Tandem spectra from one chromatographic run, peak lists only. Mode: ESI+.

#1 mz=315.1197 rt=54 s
BEGIN PEAKS
149.060=100.0
105.034=15.3
150.063=10.2
257.033=1.4
END PEAKS

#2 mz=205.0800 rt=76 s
BEGIN PEAKS
136.076=100.0
205.084=30.2
147.042=30.0
137.060=16.9
169.086=12.2
99.044=10.1
178.086=9.6
126.055=8.0
123.081=7.2
70.065=5.7
151.076=5.7
138.055=4.7
163.940=4.6
60.045=4.3
84.045=4.2
99.081=4.1
93.070=4.0
119.049=3.6
81.070=3.2
141.091=2.9
191.095=2.8
133.065=2.8
111.081=2.8
181.951=2.7
148.045=2.6
153.092=2.2
187.097=2.0
73.029=2.0
END PEAKS

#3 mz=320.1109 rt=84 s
BEGIN PEAKS
320.110=100.0
303.141=71.7
201.066=23.2
303.099=11.6
139.039=4.4
267.123=3.5
199.775=2.9
98.976=2.9
101.060=2.9
253.071=2.8
135.081=2.6
267.090=2.5
95.983=2.3
52.919=2.0
END PEAKS

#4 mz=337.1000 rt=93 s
BEGIN PEAKS
337.102=100.0
70.065=2.3
97.064=1.7
137.096=1.7
297.131=1.5
214.018=1.4
123.079=1.3
71.049=1.2
109.065=1.2
192.018=1.2
67.085=1.0
END PEAKS

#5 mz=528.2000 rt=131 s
BEGIN PEAKS
181.050=100.0
267.157=30.1
182.053=10.3
199.060=6.7
285.132=6.0
325.092=5.7
185.081=5.4
343.103=4.0
153.055=3.3
155.071=3.0
81.034=2.7
140.047=2.4
109.029=1.8
140.068=1.6
85.029=1.5
301.096=1.1
125.060=1.1
70.065=1.1
END PEAKS

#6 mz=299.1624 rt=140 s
BEGIN PEAKS
107.049=100.0
70.066=30.9
112.087=30.4
149.060=29.1
183.102=13.6
133.065=9.6
108.053=8.0
187.112=7.7
207.102=5.7
99.044=5.4
131.049=5.3
147.081=4.3
165.091=4.2
265.143=3.9
89.060=3.2
125.060=3.1
161.096=3.0
150.063=3.0
134.068=2.9
71.050=2.6
193.086=2.6
95.086=2.5
123.081=2.5
95.049=2.5
127.112=2.3
121.065=2.3
247.133=2.2
155.107=2.1
END PEAKS

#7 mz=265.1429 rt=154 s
BEGIN PEAKS
265.141=100.0
131.049=20.8
247.133=20.2
165.091=20.0
178.159=18.2
67.055=16.9
197.012=13.1
99.044=11.5
205.122=10.6
123.081=10.4
93.070=10.2
105.070=10.0
87.044=9.9
119.086=9.9
121.065=9.7
161.096=9.3
95.049=9.2
59.050=9.0
109.101=8.9
189.091=8.6
127.076=8.4
135.081=8.4
85.065=8.3
81.070=8.3
95.086=8.2
131.086=8.2
107.085=7.9
195.099=7.8
END PEAKS

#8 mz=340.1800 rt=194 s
BEGIN PEAKS
149.060=100.0
157.086=21.9
99.044=14.6
105.034=14.0
85.065=9.0
113.060=8.2
150.063=6.7
305.175=3.1
95.086=2.3
153.091=2.1
81.070=2.1
277.216=2.1
158.089=1.9
109.101=1.9
107.086=1.8
121.101=1.8
137.060=1.8
123.081=1.7
93.070=1.7
125.096=1.7
109.065=1.6
163.075=1.6
193.086=1.3
137.096=1.3
181.063=1.3
99.081=1.3
287.164=1.1
67.055=1.1
END PEAKS

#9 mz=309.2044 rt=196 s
BEGIN PEAKS
193.122=100.0
309.202=98.3
291.195=92.6
273.184=47.8
81.070=42.7
149.060=41.4
99.044=37.1
119.086=33.1
123.080=33.0
107.086=28.9
125.096=27.7
95.086=25.7
93.070=24.6
67.055=24.3
147.081=24.2
97.101=23.3
292.198=22.6
105.034=22.1
99.080=21.7
135.080=21.2
145.101=21.2
109.065=20.8
109.101=19.7
57.034=18.5
71.086=18.0
79.054=16.7
131.086=16.2
55.055=16.1
END PEAKS

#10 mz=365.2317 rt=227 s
BEGIN PEAKS
193.122=100.0
365.231=56.2
194.126=13.5
211.094=10.9
71.086=9.3
249.110=8.3
291.194=7.6
149.060=7.0
99.080=6.9
197.190=6.4
249.146=6.2
165.091=5.4
81.070=5.0
177.089=4.9
109.101=4.3
163.075=4.1
107.085=3.8
95.086=3.6
67.055=3.3
237.110=3.1
105.033=3.1
125.096=2.6
139.112=2.3
97.101=2.2
93.070=2.2
245.188=2.1
121.101=2.1
79.054=2.1
END PEAKS

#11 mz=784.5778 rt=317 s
BEGIN PEAKS
309.278=100.0
184.074=35.8
89.060=26.7
310.282=19.2
133.086=16.4
86.097=4.4
69.070=4.3
95.086=4.2
81.070=3.9
83.086=3.9
177.112=3.5
87.044=3.2
146.982=2.7
284.294=2.2
67.055=2.2
97.101=2.2
604.602=2.2
109.101=1.9
57.070=1.8
185.077=1.7
55.055=1.6
353.304=1.6
121.101=1.5
71.086=1.5
123.117=1.3
125.000=1.2
107.085=1.1
85.101=1.1
END PEAKS

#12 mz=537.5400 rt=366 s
BEGIN PEAKS
282.278=100.0
281.295=23.9
264.268=22.5
299.305=19.5
283.282=12.8
310.310=11.1
62.060=5.6
537.537=4.1
300.289=3.9
328.322=2.6
252.268=1.4
END PEAKS

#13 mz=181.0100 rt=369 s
BEGIN PEAKS
116.972=100.0
139.988=91.7
140.996=18.2
98.961=9.3
164.082=6.5
125.972=5.2
117.981=4.6
57.935=3.8
148.962=3.0
141.066=2.9
114.956=2.7
140.082=2.6
139.098=2.5
132.967=1.7
115.964=1.4
171.977=1.4
126.066=1.2
123.055=1.2
136.087=1.1
122.071=1.1
END PEAKS

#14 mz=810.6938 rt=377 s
BEGIN PEAKS
264.268=100.0
265.272=17.5
262.253=16.8
59.050=14.1
252.268=8.8
282.279=8.0
630.620=6.1
612.608=4.1
87.044=4.1
117.091=3.8
82.065=3.5
57.034=3.1
81.070=2.5
95.086=2.4
250.252=2.3
631.620=2.3
263.256=2.3
175.133=1.8
115.075=1.8
67.055=1.6
56.050=1.5
613.610=1.4
83.086=1.4
60.045=1.3
79.054=1.3
283.282=1.2
109.101=1.2
121.101=1.2
END PEAKS

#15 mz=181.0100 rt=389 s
BEGIN PEAKS
116.972=100.0
139.988=90.9
140.996=19.2
98.961=8.9
164.082=7.5
140.082=6.9
125.972=5.1
117.981=5.0
141.066=4.8
139.098=4.7
138.102=4.5
57.935=3.6
148.962=2.8
139.087=2.7
114.956=2.5
59.061=2.1
122.071=2.1
136.087=2.0
171.978=2.0
163.098=1.9
115.964=1.9
97.076=1.7
140.069=1.7
132.967=1.6
121.076=1.6
123.055=1.5
82.029=1.4
163.086=1.4
END PEAKS

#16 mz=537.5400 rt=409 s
BEGIN PEAKS
282.278=100.0
281.296=26.6
283.282=18.1
299.304=16.1
264.268=8.9
299.061=8.3
167.056=3.2
300.064=2.3
340.020=1.9
57.070=1.9
64.978=1.8
56.997=1.5
53.940=1.4
END PEAKS

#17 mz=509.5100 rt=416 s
BEGIN PEAKS
254.247=100.0
282.278=98.8
253.264=33.4
271.273=30.6
281.295=28.2
299.305=25.9
283.280=18.0
255.251=11.9
89.060=8.4
226.217=5.2
310.310=5.0
133.086=4.5
73.029=4.2
254.272=4.1
57.070=3.8
254.220=3.4
170.030=3.1
71.086=3.0
225.233=2.8
64.978=2.5
90.977=2.4
192.085=2.2
188.201=2.2
272.275=2.1
185.196=2.1
93.930=1.8
END PEAKS

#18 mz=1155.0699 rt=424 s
BEGIN PEAKS
560.501=100.0
616.563=74.7
617.566=48.8
561.507=44.2
618.565=6.7
382.702=6.3
559.518=6.0
437.114=4.8
177.085=4.6
61.891=3.8
END PEAKS

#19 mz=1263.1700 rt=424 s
BEGIN PEAKS
668.597=100.0
616.566=52.2
669.601=48.5
617.568=22.2
670.609=12.1
668.493=4.9
1162.556=3.5
357.038=3.4
618.577=3.4
404.859=3.3
68.973=2.3
END PEAKS

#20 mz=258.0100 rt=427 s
BEGIN PEAKS
87.977=100.0
104.008=71.0
190.020=21.5
147.014=16.6
80.948=11.6
105.004=10.8
90.977=7.9
148.009=6.3
155.965=3.0
120.988=2.5
107.060=2.5
62.982=1.9
105.010=1.8
187.058=1.6
217.145=1.4
252.169=1.4
174.102=1.4
122.983=1.3
241.144=1.3
122.115=1.2
124.087=1.2
END PEAKS

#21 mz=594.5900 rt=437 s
BEGIN PEAKS
264.268=100.0
310.309=64.6
236.237=39.4
309.326=23.5
311.313=20.1
59.061=15.9
327.337=12.9
265.272=12.9
282.278=11.0
252.268=11.0
90.977=4.6
328.342=4.1
576.567=4.1
253.270=4.0
237.241=3.9
82.065=3.4
142.939=3.4
95.086=3.2
82.013=2.9
151.084=2.8
64.951=2.7
129.146=2.6
133.905=2.4
67.055=2.4
65.924=2.3
86.104=2.2
60.937=2.1
END PEAKS

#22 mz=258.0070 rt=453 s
BEGIN PEAKS
87.977=100.0
104.008=65.7
190.020=22.4
147.014=17.6
105.004=11.3
80.948=5.6
148.009=5.5
90.977=4.6
155.965=4.3
120.988=1.8
105.011=1.8
122.983=1.5
62.982=1.2
63.989=1.2
211.254=1.1
99.045=1.1
END PEAKS

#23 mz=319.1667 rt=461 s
BEGIN PEAKS
319.166=100.0
184.889=10.3
90.977=4.4
82.945=2.9
213.113=1.9
252.876=1.4
182.895=1.3
80.948=1.1
278.139=1.1
237.113=0.5
END PEAKS

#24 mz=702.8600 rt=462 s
BEGIN PEAKS
226.952=100.0
158.964=51.2
90.977=45.4
362.927=15.3
184.073=12.9
294.938=4.3
227.955=3.7
430.914=3.3
159.968=1.5
86.096=1.2
END PEAKS

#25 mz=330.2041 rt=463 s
BEGIN PEAKS
266.873=100.0
207.124=73.0
284.884=62.5
124.087=54.7
226.878=47.9
165.114=46.9
244.889=44.6
204.873=20.0
264.872=16.2
166.098=13.9
148.087=12.9
57.935=11.6
265.875=11.4
182.889=10.1
282.883=9.1
222.884=9.1
289.889=8.5
208.128=8.4
199.891=7.6
283.886=7.5
208.884=7.0
248.862=6.4
307.900=6.0
83.061=5.2
125.071=5.2
240.894=5.0
236.877=4.8
217.902=4.6
END PEAKS

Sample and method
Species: Homo sapiens
Mass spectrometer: Q Exactive
Sample: method: C18 reverse phase, positive ESI, Q Exactive; material: feces; extract: ethanol-water (9:1); time: day 2
